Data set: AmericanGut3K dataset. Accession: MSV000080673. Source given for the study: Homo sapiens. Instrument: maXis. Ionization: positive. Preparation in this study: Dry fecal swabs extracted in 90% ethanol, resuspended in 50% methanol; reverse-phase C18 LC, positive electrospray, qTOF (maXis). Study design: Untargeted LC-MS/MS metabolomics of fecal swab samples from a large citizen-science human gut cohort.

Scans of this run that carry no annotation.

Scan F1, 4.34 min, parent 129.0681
-----
1) 129.0684|100
2) 116.5096|19
3) 118.2732|5
-----

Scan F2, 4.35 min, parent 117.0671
-----
1) 117.0695|100
2) 115.0542|14
3) 91.0497|3
-----

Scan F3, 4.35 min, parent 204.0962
-----
1) 204.0948|100
2) 202.0787|19
3) 180.0682|8
4) 200.0621|8
5) 190.0777|7
6) 163.0038|7
7) 189.0740|7
8) 134.9226|6
9) 176.0617|6
10) 178.0797|6
11) 155.0907|5
-----

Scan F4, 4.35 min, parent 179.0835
-----
1) 179.0851|100
2) 119.0483|13
3) 167.0212|3
4) 142.9692|3
5) 163.1124|3
6) 176.0639|3
7) 132.0015|3
8) 158.0001|3
9) 137.9591|2
10) 171.0052|2
-----

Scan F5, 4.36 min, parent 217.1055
-----
1) 217.1028|100
2) 202.0779|26
3) 203.0850|22
4) 194.0911|7
5) 215.0856|7
6) 136.0772|7
7) 200.0586|6
8) 130.9644|5
9) 213.1640|5
-----

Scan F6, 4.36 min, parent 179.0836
-----
1) 179.0841|100
2) 119.0508|11
3) 177.0748|9
4) 91.0537|6
5) 152.0548|5
6) 169.0314|5
7) 122.1054|4
8) 156.0425|4
9) 119.0818|4
10) 150.0143|4
11) 176.0587|3
-----

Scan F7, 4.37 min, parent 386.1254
-----
1) 386.1284|100
2) 229.1085|34
3) 230.1187|21
4) 300.8936|10
5) 79.0013|10
6) 99.0433|10
7) 294.8799|9
8) 82.0662|9
9) 170.0685|9
10) 249.1108|9
11) 325.1012|9
12) 266.1878|8
13) 305.1129|8
14) 361.8661|8
15) 344.9274|8
16) 128.0459|7
17) 121.1019|7
18) 363.0851|6
-----

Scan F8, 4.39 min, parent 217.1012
-----
1) 217.1033|100
2) 203.0868|16
3) 202.0763|13
4) 153.0189|10
5) 175.1110|7
6) 134.8889|6
7) 193.1368|6
8) 181.1240|6
9) 81.0682|6
10) 214.0175|6
11) 215.0685|5
12) 123.0818|5
-----

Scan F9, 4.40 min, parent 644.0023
-----
1) 278.1915|100
2) 602.0220|56
3) 84.0858|41
4) 198.0942|39
5) 310.8730|32
6) 505.1002|32
7) 627.0378|32
8) 133.9492|31
9) 641.0113|31
10) 530.1215|30
11) 622.0343|30
12) 242.8715|29
13) 253.1478|29
14) 642.4895|29
15) 134.0875|28
16) 157.0125|28
17) 397.9090|28
18) 599.0007|28
-----

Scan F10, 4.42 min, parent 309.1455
-----
1) 309.1419|100
2) 215.0604|12
3) 111.0776|12
4) 233.1765|12
5) 117.0660|10
6) 180.0972|10
7) 127.1523|9
8) 177.1133|9
9) 217.0964|9
10) 159.0745|9
11) 164.0631|9
12) 278.0917|9
13) 307.2197|9
14) 269.1371|8
15) 266.0967|8
16) 191.0681|7
17) 203.0860|7
18) 251.1149|7
-----

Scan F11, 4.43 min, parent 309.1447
-----
1) 309.1419|100
2) 117.0715|15
3) 117.0909|15
4) 85.0576|10
5) 221.1543|10
6) 289.9424|9
7) 273.2021|9
8) 275.0797|9
9) 89.0415|8
10) 205.0975|8
11) 290.1191|7
12) 284.0850|7
13) 201.1798|7
14) 143.1086|6
15) 160.0206|6
16) 172.0350|6
17) 307.1717|6
18) 210.1458|6
-----

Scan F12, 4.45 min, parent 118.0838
-----
1) 118.0866|100
2) 94.8454|7
3) 76.9284|5
-----

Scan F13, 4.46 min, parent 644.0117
-----
1) 644.0090|100
2) 603.0347|15
3) 602.0471|15
4) 187.9610|12
5) 622.0258|12
6) 641.9265|12
7) 237.1392|12
8) 129.1039|10
9) 358.8567|10
10) 173.1304|10
11) 189.0530|10
12) 290.1495|10
13) 329.0848|10
14) 327.0177|9
15) 435.9434|9
16) 622.0769|9
17) 164.9786|8
18) 560.8795|8
-----

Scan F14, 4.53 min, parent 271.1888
-----
1) 271.1856|100
2) 242.1326|12
3) 197.1115|10
4) 215.0352|9
5) 247.0829|9
6) 265.9455|8
7) 95.0800|7
8) 85.0998|7
9) 130.0485|6
10) 135.0833|5
-----

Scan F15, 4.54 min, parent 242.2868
-----
1) 242.2864|100
2) 184.2087|14
3) 186.2214|13
4) 223.1766|12
5) 91.0650|9
6) 177.0744|9
7) 80.9479|8
8) 203.8716|8
9) 105.0662|7
10) 117.0686|7
11) 200.2046|7
12) 105.0345|6
13) 117.0498|4
-----

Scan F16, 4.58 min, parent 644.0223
-----
1) 641.0104|100
2) 641.5071|67
3) 602.0223|60
4) 450.8103|55
5) 264.9386|49
6) 116.0592|44
7) 321.7152|43
8) 561.2632|43
9) 508.2702|36
10) 538.7925|36
11) 464.8764|35
12) 324.0756|33
13) 384.9979|33
14) 600.9562|33
15) 278.1898|32
16) 288.9186|32
17) 164.0222|31
18) 230.9005|31
-----

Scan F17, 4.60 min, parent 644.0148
-----
1) 644.0057|100
2) 133.9750|13
3) 410.9971|12
4) 577.0078|10
5) 296.9729|9
6) 392.8214|9
7) 176.0058|8
8) 596.8074|8
9) 602.0090|8
10) 204.9492|8
11) 406.9959|8
12) 457.1637|8
13) 564.0055|8
14) 616.9396|8
15) 347.2578|7
16) 390.9655|7
17) 454.2171|7
18) 609.4030|7
-----

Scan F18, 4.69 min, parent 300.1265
-----
1) 268.0975|100
2) 269.1020|29
3) 184.1127|26
4) 286.1089|18
5) 212.1058|16
6) 240.0996|5
7) 266.0992|5
8) 194.1480|4
9) 300.1245|4
10) 106.0671|4
11) 156.0866|4
12) 233.0490|4
13) 127.1130|4
14) 134.0687|4
15) 249.1797|4
16) 214.0114|4
17) 263.1374|3
18) 184.9207|3
-----

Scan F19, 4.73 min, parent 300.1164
-----
1) 268.0975|100
2) 269.0988|17
3) 212.1078|14
4) 184.1121|11
5) 286.1079|10
6) 213.1062|2
7) 185.1194|2
8) 268.0609|2
9) 287.1111|2
10) 270.1048|2
11) 196.1098|1
-----

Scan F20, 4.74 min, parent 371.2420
-----
1) 371.2411|100
2) 350.0022|16
3) 184.8694|12
4) 210.9016|12
5) 233.9639|12
6) 119.0821|11
7) 361.0343|11
8) 296.8076|11
9) 247.9351|10
10) 185.1253|10
11) 205.0469|10
12) 339.0032|10
13) 237.0936|10
14) 254.9318|10
15) 322.1398|10
16) 118.9931|9
17) 157.0865|9
18) 168.9545|9
-----

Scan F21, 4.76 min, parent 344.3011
-----
1) 240.2319|100
2) 298.1082|15
3) 276.8492|9
4) 133.0846|8
5) 212.1107|8
6) 344.3022|8
7) 300.1134|7
8) 129.0665|6
9) 173.0195|6
10) 194.9823|6
11) 266.0726|6
12) 235.0832|6
13) 319.0786|6
14) 329.2099|6
15) 275.0315|6
16) 242.1165|5
17) 299.1103|5
18) 307.1121|5
-----

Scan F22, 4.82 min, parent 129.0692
-----
1) 129.0701|100
2) 105.0048|6
3) 127.0528|5
4) 86.0950|3
-----

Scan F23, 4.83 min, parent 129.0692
-----
1) 129.0675|100
2) 100.0784|11
3) 106.9641|10
4) 113.0524|9
5) 110.0104|9
6) 127.0246|8
7) 120.0252|7
-----

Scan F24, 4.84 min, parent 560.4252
-----
1) 541.3947|100
2) 558.4184|80
3) 175.1315|79
4) 117.0888|53
5) 233.1746|18
6) 99.0791|17
7) 542.4012|15
8) 291.2142|12
9) 560.4293|11
10) 129.1032|10
11) 407.2978|8
12) 465.7007|8
13) 367.2712|7
14) 157.8696|6
15) 164.9278|6
16) 349.2551|6
17) 232.2876|6
18) 176.1326|5
-----

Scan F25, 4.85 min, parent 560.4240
-----
1) 558.4235|100
2) 117.0909|73
3) 541.3941|73
4) 175.1292|51
5) 233.1757|34
6) 542.3996|25
7) 543.3940|15
8) 291.2216|12
9) 233.1153|9
10) 101.0953|7
11) 560.4319|7
12) 465.3425|7
13) 414.9348|6
14) 303.0594|6
15) 105.0310|6
16) 321.8684|6
17) 367.2693|6
18) 176.1370|6
-----

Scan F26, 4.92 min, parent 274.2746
-----
1) 274.2761|100
2) 227.0712|8
3) 209.1186|7
4) 187.0641|6
5) 184.2030|6
6) 225.1203|6
7) 248.9371|6
8) 244.9159|5
9) 180.0993|5
10) 204.1002|5
11) 257.2283|5
12) 250.9656|5
13) 241.1216|5
14) 270.7927|5
15) 219.8994|4
16) 136.0855|4
17) 229.1003|4
18) 149.1351|4
-----

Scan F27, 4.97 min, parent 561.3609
-----
1) 561.3566|100
2) 225.0556|8
3) 472.7296|8
4) 437.7990|7
5) 516.9871|7
6) 176.9679|7
7) 509.0977|7
8) 85.0608|7
9) 478.0083|6
10) 291.2145|6
11) 384.1128|6
12) 266.8644|6
13) 312.7561|6
14) 430.2538|6
15) 133.0852|6
16) 351.0559|6
17) 422.9130|6
18) 335.2481|5
-----

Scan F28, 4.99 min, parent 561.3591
-----
1) 561.3580|100
2) 541.3964|27
3) 300.8505|12
4) 460.9979|10
5) 117.0896|10
6) 149.0885|9
7) 233.1818|9
8) 204.9488|9
9) 331.2089|8
10) 378.8590|8
11) 384.8409|8
12) 537.0656|8
13) 420.8784|7
14) 539.6564|7
15) 107.0816|7
16) 257.1086|7
17) 559.4103|7
18) 257.0357|7
-----

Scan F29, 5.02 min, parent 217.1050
-----
1) 217.1045|100
2) 105.0731|9
3) 155.0845|7
4) 134.8767|6
5) 175.9627|6
6) 194.9404|4
7) 204.9047|4
-----

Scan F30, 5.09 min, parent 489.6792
-----
1) 489.6796|100
2) 342.1183|71
3) 268.0973|62
4) 328.1027|27
5) 334.0973|25
6) 333.1143|21
7) 316.0864|20
8) 269.1004|11
9) 298.0751|11
10) 314.0872|10
11) 184.1130|10
12) 212.1074|10
13) 343.1220|8
14) 388.1083|8
15) 319.0999|5
16) 335.1004|4
17) 280.0659|4
18) 286.1079|4
-----
